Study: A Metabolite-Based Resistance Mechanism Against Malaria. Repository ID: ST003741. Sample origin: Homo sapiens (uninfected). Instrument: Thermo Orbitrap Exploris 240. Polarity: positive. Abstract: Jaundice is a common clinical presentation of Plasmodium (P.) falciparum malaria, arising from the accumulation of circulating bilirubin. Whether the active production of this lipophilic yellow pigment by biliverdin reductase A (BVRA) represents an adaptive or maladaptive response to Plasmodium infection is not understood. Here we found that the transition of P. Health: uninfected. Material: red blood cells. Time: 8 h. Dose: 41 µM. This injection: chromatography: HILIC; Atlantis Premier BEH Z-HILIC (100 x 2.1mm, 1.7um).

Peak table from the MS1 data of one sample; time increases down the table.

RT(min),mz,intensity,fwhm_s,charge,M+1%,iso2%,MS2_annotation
7.50,241.154,8.6e6,6,-,-,-,C12H21N2O3+
7.50,163.115,7.5e6,6,1,4,-,
7.52,122.924,4.9e6,4,-,-,-,
7.52,74.096,4.4e6,14,-,-,-,
7.52,182.081,1.7e6,7,1,10,-,C9H12NO3+
7.52,279.110,6.6e5,6,1,13,7,
7.52,188.101,6.4e5,6,-,-,-,
7.53,124.922,1.2e6,4,-,-,-,
7.55,74.096,3.1e6,5,-,-,-,
7.56,122.924,1.3e7,4,-,-,-,
7.62,262.128,2.5e6,4,1,12,-,CAR 4:1;O2; C11H19NO6 [M+H]+
7.66,192.123,1.1e6,5,1,8,-,C8H18NO4+
7.67,79.990,2.0e6,9,1,2,-,
7.67,546.726,7.9e5,9,1,7,-,
7.70,290.847,4.7e7,10,1,3,29,
7.70,122.924,3.5e7,9,1,1,15,
7.70,206.885,2.2e7,11,1,2,22,
7.70,458.769,1.1e7,9,1,5,43,
7.70,542.730,8.0e6,8,1,7,50,
7.70,374.808,7.4e6,9,1,5,36,
7.70,626.691,3.6e6,8,1,8,57,
7.70,176.128,2.7e6,5,-,-,-,C8H18NO3+
7.70,710.652,2.0e6,8,1,10,64,
7.70,79.989,1.9e6,7,1,2,11,
7.70,794.614,9.8e5,10,1,19,85,
7.70,462.765,7.7e5,10,1,8,11,
7.72,131.118,5.1e6,3,1,6,-,1-Piperazineethanol; C6H14N2O [M+H]+
7.72,294.843,1.5e6,11,1,4,5,
7.76,74.096,2.6e6,4,-,-,-,
7.83,176.128,6.0e6,10,1,9,1,C8H18NO3+
7.83,203.223,3.4e6,20,1,12,-,Spermine; C10H26N4 [M+H]+
7.83,111.091,1.3e6,6,-,-,-,
7.84,74.096,6.8e6,4,-,-,-,
7.87,162.112,1.1e7,7,1,8,1,C7H16NO3+
7.87,74.096,7.6e6,3,-,-,-,
7.87,200.068,1.3e6,7,1,9,7,
7.89,146.165,1.6e6,31,-,-,-,spermidine; C7H19N3 [M+H]+
7.95,111.091,1.4e6,8,-,-,-,C6H11N2+
7.95,229.154,1.2e6,12,1,12,-,
7.97,144.102,9.6e5,10,1,7,-,C7H14NO2+
8.00,192.123,5.0e6,7,1,8,1,C8H18NO4+
8.03,74.096,9.7e6,14,-,-,-,
8.04,111.091,1.5e6,7,-,-,-,C6H11N2+
8.06,74.096,9.0e6,5,-,-,-,
8.07,241.154,8.3e5,27,-,-,-,C12H21N2O3+
8.12,74.096,9.8e6,9,-,-,-,
8.21,176.128,8.4e6,10,1,0,1,C8H18NO3+
8.21,177.131,7.3e5,10,1,4,-,
8.23,74.096,9.7e6,3,-,-,-,
8.23,305.148,1.1e6,21,1,11,39,
8.28,74.096,1.1e7,4,-,-,-,
8.28,194.117,5.9e5,8,-,-,-,
8.28,118.086,5.9e5,6,-,-,-,
8.29,111.091,1.5e6,19,-,-,-,C6H11N2+
8.31,74.096,1.1e7,7,-,-,-,
8.34,74.096,4.8e6,4,-,-,-,
8.35,713.066,9.8e5,6,1,7,80,
8.35,711.069,8.5e5,6,1,8,-,
8.38,64.016,8.6e5,3,-,-,-,
8.42,82.945,1.6e6,3,-,-,-,
8.42,90.976,1.0e6,4,-,-,-,
8.43,74.096,9.6e6,6,-,-,-,
8.43,64.016,6.8e6,3,-,-,-,
8.43,314.779,7.7e5,4,-,-,-,
8.43,198.862,6.6e5,4,-,-,-,
8.43,196.865,6.1e5,5,-,-,-,
8.45,82.945,3.8e6,5,-,-,-,
8.45,203.223,1.5e6,3,-,-,-,Spermine; C10H26N4 [M+H]+
8.45,206.894,1.5e6,5,-,-,-,
8.45,208.891,9.7e5,5,-,-,-,
8.45,146.165,7.8e5,3,-,-,-,spermidine; C7H19N3 [M+H]+
8.46,64.016,1.4e7,6,1,3,-,
8.46,342.868,1.3e6,5,1,4,64,
8.46,402.824,6.6e5,4,-,-,-,
8.46,274.881,6.6e5,4,-,-,-,
8.46,400.827,6.0e5,4,-,-,-,
8.48,90.976,2.4e7,4,-,-,-,
8.48,64.016,1.5e7,5,1,2,-,
8.48,216.922,1.2e7,6,1,2,34,
8.48,80.948,9.4e6,6,-,-,-,
8.48,352.897,3.7e6,6,1,5,32,
8.48,284.910,2.0e6,6,1,4,33,
8.48,410.855,1.2e6,6,1,5,66,
8.48,478.843,9.7e5,5,1,6,63,
8.48,546.830,8.2e5,5,-,-,-,
8.49,420.884,2.8e6,6,1,6,32,
8.49,488.872,2.0e6,6,1,7,31,
8.49,556.859,1.4e6,6,1,10,29,
8.49,624.846,9.6e5,6,1,10,29,
8.49,692.833,6.2e5,6,1,15,31,
8.51,226.951,4.8e7,6,1,3,1,
8.51,90.976,2.5e7,5,1,1,-,
8.51,158.964,1.1e7,6,1,2,1,
8.51,362.926,9.0e6,6,1,5,2,
8.51,294.938,7.3e6,6,1,4,2,
8.51,430.913,6.6e6,6,1,7,2,
8.51,498.900,4.1e6,6,1,10,3,
8.51,566.887,2.6e6,6,1,11,4,
8.51,702.862,9.1e5,6,1,8,6,
8.52,90.976,2.1e7,6,1,1,-,
8.52,634.875,1.4e6,6,1,9,5,
8.52,111.091,8.9e5,4,-,-,-,C6H11N2+
8.52,770.849,6.0e5,5,1,12,-,
8.58,74.096,9.9e6,4,-,-,-,
8.58,203.223,1.5e6,13,-,-,-,Spermine; C10H26N4 [M+H]+
8.60,74.096,1.1e7,4,-,-,-,
8.62,74.096,1.2e7,5,-,-,-,
8.62,146.165,9.9e5,18,1,8,-,spermidine; C7H19N3 [M+H]+
8.65,74.096,1.3e7,4,-,-,-,
8.71,74.096,1.4e7,6,-,-,-,
8.79,111.091,1.3e6,7,-,-,-,C6H11N2+
8.80,132.076,1.4e6,3,-,-,-,
8.82,230.095,1.7e6,9,1,9,5,
8.83,132.065,1.5e6,6,-,-,-,
8.88,74.096,1.4e7,18,-,-,-,
8.88,132.066,1.9e6,6,1,6,-,
8.91,262.128,2.1e6,5,1,12,-,CAR 4:1;O2; C11H19NO6 [M+H]+
8.94,133.074,6.6e5,5,-,-,-,
8.94,176.040,6.0e5,11,-,-,-,
8.95,203.223,7.7e5,10,-,-,-,Spermine; C10H26N4 [M+H]+
8.97,132.076,7.2e7,8,1,4,-,
8.97,133.080,3.1e6,8,1,2,-,
8.98,170.032,3.8e6,12,1,4,8,
8.98,133.073,8.1e5,5,1,4,-,
9.00,263.146,7.7e6,8,1,8,1,C8H19N6O4+
9.00,154.058,3.5e6,11,1,4,-,
9.00,285.128,2.8e6,10,1,7,-,
9.00,416.197,2.3e6,9,1,12,2,
9.00,547.266,7.7e5,8,1,18,4,
9.02,132.077,7.3e7,6,1,4,-,
9.02,90.055,8.3e5,12,1,4,-,C3H8NO2+
9.03,74.096,1.2e7,4,-,-,-,
9.03,133.073,7.7e5,6,1,4,-,
9.08,114.066,7.1e5,16,-,-,-,
9.09,74.096,1.4e7,4,-,-,-,
9.09,494.811,1.1e6,5,1,13,3,
9.11,74.096,1.5e7,6,-,-,-,
9.11,111.091,1.4e6,6,-,-,-,C6H11N2+
9.19,126.022,9.2e5,7,1,2,5,C2H7NO3S [M+H]+
9.20,120.065,1.0e6,8,1,5,-,C4H10NO3+
9.22,74.096,1.4e7,6,-,-,-,
9.26,74.096,1.4e7,4,-,-,-,
9.28,111.091,1.3e6,4,-,-,-,C6H11N2+
9.31,74.096,1.4e7,5,-,-,-,
9.34,74.096,1.5e7,7,1,5,-,
9.34,111.091,1.3e6,6,-,-,-,C6H11N2+
9.42,74.096,1.5e7,5,1,0,-,
9.45,74.096,1.5e7,15,1,0,-,
9.47,279.686,2.4e6,18,2,30,-,
9.47,111.091,1.2e6,12,-,-,-,C6H11N2+
9.56,283.069,6.1e5,6,1,12,-,
9.57,114.066,5.9e5,21,-,-,-,
9.59,261.087,1.9e7,15,1,8,4,C8H18N2O4S [M+Na]+
9.59,277.061,1.6e7,15,1,8,5,
9.59,759.265,6.1e5,4,1,34,-,
9.60,618.235,6.0e5,6,1,37,-,
9.62,499.186,1.2e7,14,1,18,8,
9.62,533.123,2.4e6,12,1,54,42,
9.62,737.785,1.2e6,11,1,33,-,
9.62,864.320,6.5e5,9,2,72,-,
9.64,737.284,1.2e7,12,1,29,11,
9.64,515.159,6.2e6,13,-,-,-,C16H36KN4O8S2+
9.64,745.271,8.6e5,12,2,62,-,
9.65,239.095,1.3e6,9,-,-,-,
9.65,755.254,6.8e5,11,-,-,-,
9.67,530.115,1.6e6,9,1,23,10,
9.67,771.221,1.3e6,11,1,56,64,
9.68,239.106,5.8e8,9,1,8,4,
9.68,477.204,1.2e8,8,1,16,8,C16H37N4O8S2+
9.68,240.105,3.3e6,8,-,-,-,
9.68,516.163,1.3e6,13,-,-,-,
9.68,517.156,9.1e5,13,-,-,-,
9.68,853.328,7.3e5,7,1,43,21,
9.70,715.302,1.7e7,7,1,27,14,
9.70,753.258,3.2e6,11,1,30,-,
9.70,834.351,8.0e5,7,2,69,-,
9.70,845.342,6.6e5,7,2,76,-,
9.71,239.113,5.0e6,8,-,-,-,
9.71,239.115,3.8e6,6,-,-,-,
9.71,240.102,3.1e6,9,-,-,-,
9.71,239.118,1.8e6,8,-,-,-,
9.71,239.119,1.0e6,6,-,-,-,
9.71,734.277,7.1e5,8,2,54,-,
9.71,477.222,6.1e5,10,-,-,-,
9.74,284.163,7.9e6,14,1,11,4,
9.74,198.123,9.2e5,3,-,-,-,
9.76,283.143,6.0e6,15,1,10,5,
9.76,297.158,1.3e6,15,1,10,-,
9.77,74.096,1.1e7,5,-,-,-,
9.82,74.096,1.4e7,5,-,-,-,
9.85,74.096,1.5e7,6,1,5,-,
9.88,220.105,4.7e6,8,1,10,-,
9.90,236.079,3.8e6,7,1,10,7,
9.91,198.123,1.6e7,14,1,0,-,
9.91,147.076,1.2e7,4,-,-,-,Glutamine; C5H10N2O3 [M+H]+
9.91,199.127,1.6e6,14,1,4,-,
9.91,111.091,1.3e6,20,-,-,-,C6H11N2+
9.93,74.096,1.5e7,11,-,-,-,
9.96,148.079,1.3e6,5,-,-,-,
9.96,191.040,7.1e5,8,1,6,-,
9.99,147.076,2.4e7,6,1,0,1,Glutamine; C5H10N2O3 [M+H]+
9.99,212.139,5.2e6,7,1,11,-,C10H18N3O2+
9.99,130.050,4.3e6,7,1,5,1,
9.99,169.058,1.9e6,7,1,6,-,
9.99,185.032,1.4e6,7,1,6,8,
9.99,250.095,1.1e6,9,1,11,7,
9.99,234.121,7.6e5,8,1,10,-,
10.00,148.080,1.3e6,9,1,3,-,
10.05,74.096,1.5e7,3,-,-,-,
10.10,74.096,1.4e7,6,-,-,-,
10.11,74.096,1.4e7,4,-,-,-,
10.13,133.061,8.7e5,4,-,-,-,
10.16,74.096,1.5e7,7,-,-,-,
10.17,133.060,2.8e6,4,1,5,-,
10.24,258.110,5.5e6,7,1,9,1,C8H21NO6P+
10.24,236.079,1.0e6,8,1,9,7,
10.24,280.092,5.9e5,6,1,8,-,
10.25,220.105,8.3e5,6,1,10,-,
10.25,146.165,6.0e5,14,-,-,-,spermidine; C7H19N3 [M+H]+
10.27,106.050,8.2e5,5,1,3,-,
10.28,74.096,1.5e7,6,-,-,-,
10.36,74.096,1.5e7,8,1,0,-,
10.36,111.091,1.2e6,11,-,-,-,C6H11N2+
10.44,74.096,1.4e7,6,-,-,-,
10.51,74.096,1.4e7,4,-,-,-,
10.54,74.096,1.4e7,8,-,-,-,
10.57,111.091,1.0e6,23,-,-,-,C6H11N2+
10.67,74.096,1.4e7,6,-,-,-,
10.70,74.096,1.4e7,4,-,-,-,
10.76,74.096,1.4e7,6,-,-,-,
10.79,74.096,1.4e7,5,-,-,-,
10.82,74.096,1.4e7,4,-,-,-,
10.82,176.103,1.0e6,7,1,7,-,Citrulline; C6H13N3O3 [M+H]+
10.90,74.096,1.3e7,5,-,-,-,
10.93,74.096,1.4e7,18,-,-,-,
10.96,290.134,9.5e5,7,1,12,-,
10.98,148.060,6.7e6,6,1,5,1,glutamic acid; C5H9NO4 [M+H]+
10.98,198.123,3.3e6,8,1,10,1,C9H16N3O2+
10.98,153.077,8.4e5,6,-,-,-,
11.02,111.091,1.0e6,222,-,-,-,C6H11N2+
11.06,375.223,9.2e5,8,1,15,3,
11.19,74.096,1.3e7,7,-,-,-,
11.26,347.094,1.0e6,7,1,9,9,C10H23N2O7S2+
11.30,74.096,1.4e7,7,1,0,-,
11.32,287.244,8.8e5,8,1,14,-,
11.33,308.091,4.2e6,8,1,10,4,
11.38,74.096,1.3e7,7,-,-,-,
11.50,74.096,1.3e7,4,-,-,-,
11.52,74.096,1.4e7,8,-,-,-,
11.52,457.168,1.0e6,9,1,18,9,
11.59,74.096,1.4e7,7,-,-,-,
11.64,74.096,1.3e7,4,-,-,-,
11.67,74.096,1.4e7,24,-,-,-,
11.69,185.128,9.6e5,8,2,23,-,
11.70,206.152,4.5e6,22,2,23,-,
11.72,369.249,4.8e6,12,1,19,2,C18H33N4O4+
11.80,179.128,5.6e6,13,2,19,-,
11.83,357.249,2.4e7,14,1,19,2,
11.84,214.647,7.7e5,11,2,22,-,
11.87,349.054,6.8e6,15,1,10,2,Inosine-5'-monophosphate; C10H13N4O8P [M+H]+
11.87,371.036,8.5e5,16,1,13,-,
11.89,134.045,7.2e5,8,1,5,-,Aspartic acid; C4H7NO4 [M+H]+
12.09,156.076,4.0e6,8,1,7,-,histidine; C6H9N3O2 [M+H]+
12.10,162.097,2.7e6,9,-,-,-,
12.15,74.096,1.2e7,6,1,0,-,
12.18,189.159,1.4e7,8,1,0,-,Nepsilon;nepsilon;nepsilon-trimethyllysine; C9H20N2O2 [M+H]+
12.18,190.163,1.5e6,7,1,4,-,
12.21,74.096,1.2e7,4,1,0,-,
12.23,242.641,1.1e6,7,-,-,-,
12.24,74.096,1.2e7,4,-,-,-,
12.31,664.115,3.5e6,7,1,24,5,
12.32,74.096,1.2e7,10,-,-,-,
12.32,242.641,2.4e6,5,-,-,-,
12.32,123.055,9.8e5,6,1,7,-,C6H7N2O+
12.38,242.641,5.2e6,4,2,24,-,
12.40,74.096,1.2e7,5,-,-,-,
12.41,484.276,1.5e6,10,1,22,4,
12.43,246.181,3.5e6,6,1,12,-,C11H24N3O3+
12.43,278.080,9.6e5,6,1,9,5,C9H16N3O5S+
12.46,74.096,1.1e7,4,-,-,-,
12.49,74.096,1.1e7,5,-,-,-,
12.63,74.096,1.1e7,13,-,-,-,
12.79,74.096,1.1e7,12,1,0,-,
12.85,146.165,2.4e6,11,-,-,-,spermidine; C7H19N3 [M+H]+
12.92,146.165,4.2e6,5,1,8,-,spermidine; C7H19N3 [M+H]+
12.97,890.764,6.0e5,19,-,-,-,
12.99,74.096,1.1e7,11,-,-,-,
13.00,473.119,1.1e6,7,1,16,-,C14H27N4O10P2+
13.00,841.278,6.9e5,15,-,-,-,
13.02,797.106,6.6e5,11,-,-,-,
13.02,890.882,6.2e5,7,1,12,-,
13.06,180.135,6.2e5,6,-,-,-,
13.06,890.647,6.2e5,16,-,-,-,
13.08,175.119,7.7e7,6,1,0,-,
13.08,181.139,1.2e7,6,-,-,-,
13.08,176.122,5.2e6,6,1,3,-,
13.08,176.116,1.1e6,6,1,8,-,
13.14,74.096,1.1e7,6,-,-,-,
13.17,74.096,1.1e7,3,-,-,-,
13.26,74.096,1.0e7,9,-,-,-,
13.36,74.096,1.0e7,4,-,-,-,
13.39,74.096,9.5e6,4,-,-,-,
13.40,147.113,3.4e6,6,1,6,-,
13.40,153.133,1.9e6,6,-,-,-,
13.64,74.096,1.0e7,8,-,-,-,
13.70,133.097,4.9e6,4,-,-,-,
13.71,146.165,1.0e7,8,-,-,-,spermidine; C7H19N3 [M+H]+
13.71,116.070,2.8e6,4,1,8,-,C5H10NO2+
13.71,115.086,1.2e6,4,1,9,-,C5H11N2O+
13.76,133.097,1.5e7,6,1,6,-,
13.76,147.168,8.1e5,7,-,-,-,
13.76,70.065,7.4e5,6,-,-,-,
13.91,74.096,9.9e6,19,-,-,-,
14.07,74.096,9.5e6,10,-,-,-,
14.18,74.096,9.5e6,7,-,-,-,
14.41,74.096,8.9e6,5,-,-,-,
14.65,74.096,7.7e6,4,-,-,-,
14.87,74.096,7.2e6,4,-,-,-,
14.99,74.096,7.1e6,15,-,-,-,
15.30,584.088,6.6e5,9,1,17,-,
15.39,797.474,7.6e5,8,-,-,-,
15.53,74.096,6.1e6,10,-,-,-,
15.71,799.527,6.8e5,14,-,-,-,
15.72,759.502,7.8e5,6,-,-,-,
15.74,797.369,1.7e6,68,-,-,-,
15.74,840.944,8.3e5,5,-,-,-,
15.76,843.555,8.7e5,24,-,-,-,
15.79,890.705,5.8e6,72,-,-,-,
15.79,797.528,6.9e5,12,-,-,-,
15.79,798.526,6.6e5,19,-,-,-,
15.79,757.602,6.4e5,15,-,-,-,
15.80,890.882,5.1e6,67,-,-,-,
15.80,841.611,3.0e6,63,-,-,-,
15.80,757.251,2.7e6,19,-,-,-,
15.80,252.163,1.2e6,8,2,25,-,
15.80,840.444,8.8e5,6,-,-,-,
15.80,890.353,7.1e5,6,1,56,-,
15.80,893.116,6.0e5,30,-,-,-,
15.82,757.401,1.8e6,59,1,22,-,
15.82,799.211,1.1e6,45,-,-,-,
15.82,843.611,9.3e5,42,-,-,-,
15.82,893.235,8.8e5,15,-,-,-,
15.82,840.499,8.5e5,12,2,163,-,
15.82,797.895,5.8e5,9,-,-,-,
15.83,613.158,2.2e7,9,1,23,7,
15.83,841.333,8.4e6,117,-,-,-,
15.83,841.278,7.7e6,78,-,-,-,
15.83,841.222,7.6e6,115,1,7,-,
15.83,890.647,5.3e6,60,1,6,-,
15.83,797.001,4.7e6,81,-,-,-,
15.83,841.111,4.2e6,119,3,170,-,
15.83,891.000,3.2e6,61,-,-,-,
15.83,891.117,1.7e6,11,-,-,-,
15.83,799.422,1.3e6,6,-,-,-,
15.83,635.140,1.1e6,14,1,25,-,
15.83,68.129,9.8e5,9,-,-,-,
15.83,759.251,7.5e5,5,-,-,-,
15.83,796.210,7.3e5,11,-,-,-,
15.83,840.276,6.6e5,16,-,-,-,
15.83,838.164,6.1e5,9,2,57,-,
15.83,844.329,5.8e5,5,-,-,-,
15.85,841.389,6.7e6,82,1,7,-,
15.85,890.823,5.3e6,68,-,-,-,
15.85,759.301,9.6e5,6,-,-,-,
15.85,842.054,6.0e5,17,3,81,-,
15.86,757.201,2.3e6,16,1,9,24,
15.86,893.294,7.0e5,16,1,42,-,
15.88,890.764,5.6e6,73,-,-,-,
15.88,841.500,4.8e6,120,-,-,-,
15.88,841.556,3.4e6,82,-,-,-,
15.88,890.529,3.0e6,76,-,-,-,
15.88,843.722,1.4e6,9,-,-,-,
15.88,840.333,6.7e5,15,-,-,-,
15.89,890.588,4.0e6,114,1,12,-,
15.89,889.881,6.9e5,21,-,-,-,
15.89,844.496,6.0e5,12,-,-,-,
15.91,890.470,2.0e6,68,-,-,-,
15.92,891.177,9.6e5,23,-,-,-,
15.92,840.388,6.8e5,64,-,-,-,
15.92,891.295,5.9e5,14,-,-,-,
15.92,857.367,5.8e5,15,-,-,-,
15.94,841.667,1.8e6,61,-,-,-,
15.94,890.411,9.3e5,23,-,-,-,
15.99,843.499,7.3e5,37,-,-,-,
16.00,841.778,7.9e5,26,2,67,-,
16.08,797.106,5.9e6,74,-,-,-,
16.08,797.159,5.3e6,108,-,-,-,
16.08,797.264,3.4e6,85,-,-,-,
16.08,757.301,2.8e6,54,-,-,-,
16.08,757.351,2.8e6,31,-,-,-,
16.08,796.842,2.1e6,18,-,-,-,
16.08,757.151,1.9e6,5,-,-,-,
16.08,757.501,1.3e6,27,-,-,-,
16.08,759.451,1.0e6,6,-,-,-,
16.08,757.051,7.4e5,12,-,-,-,
16.09,799.369,1.1e6,64,-,-,-,
16.09,757.101,1.1e6,60,-,-,-,
16.11,356.075,1.1e6,8,-,-,-,
16.13,799.527,7.1e5,19,-,-,-,
16.16,799.158,7.8e5,53,-,-,-,
